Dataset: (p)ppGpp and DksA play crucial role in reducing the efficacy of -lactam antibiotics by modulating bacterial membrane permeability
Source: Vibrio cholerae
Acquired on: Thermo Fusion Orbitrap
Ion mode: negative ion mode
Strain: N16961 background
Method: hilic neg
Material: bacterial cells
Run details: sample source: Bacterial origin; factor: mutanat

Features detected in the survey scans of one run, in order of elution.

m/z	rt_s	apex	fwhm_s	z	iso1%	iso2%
147.0298	634	4.7e3	152	-	-	-
144.0664	634	4.7e3	90	-	-	-
476.8627	634	4.5e3	16	-	-	-
171.1026	636	3.1e4	186	-	-	-
474.8834	636	1.2e4	574	-	-	-
194.9466	636	1.1e4	239	-	-	-
344.8487	636	9.0e3	225	-	-	-
452.8938	636	5.9e3	143	-	-	-
428.8568	636	4.7e3	35	-	-	-
232.8374	638	7.0e3	156	-	-	-
648.7908	638	5.0e3	48	-	-	-
180.8400	640	8.9e3	50	-	-	-
410.8265	640	5.3e3	32	-	-	-
215.0099	642	7.0e3	261	-	-	-
221.0667	642	6.3e3	177	-	-	-
514.8185	642	5.9e3	197	-	-	-
123.0086	642	5.5e3	101	-	-	-
135.0310	642	5.1e3	18	-	-	-
566.7878	642	4.5e3	35	-	-	-
144.1110	643	3.2e4	445	-	-	-
130.9571	643	5.1e3	117	-	-	-
210.9316	643	5.0e3	37	-	-	-
157.9941	645	5.2e4	209	-	-	-
134.0471	647	4.0e4	87	1	11	-
98.9667	649	5.1e4	28	-	-	-
442.8258	649	7.0e3	83	-	-	-
162.9398	650	5.5e3	104	-	-	-
115.0399	654	3.6e4	19	-	-	-
142.0201	654	3.3e4	281	-	-	-
492.8371	654	4.8e3	78	-	-	-
346.9283	656	5.0e3	60	-	-	-
378.8646	656	4.6e3	19	-	-	-
89.0242	657	5.6e4	81	-	-	-
646.7934	657	7.1e3	34	-	-	-
135.0310	657	4.5e3	46	-	-	-
468.8679	659	6.0e3	119	-	-	-
312.1723	661	7.0e3	260	-	-	-
112.0402	661	6.4e3	151	-	-	-
476.8627	661	6.3e3	120	-	-	-
354.8412	661	4.6e3	41	-	-	-
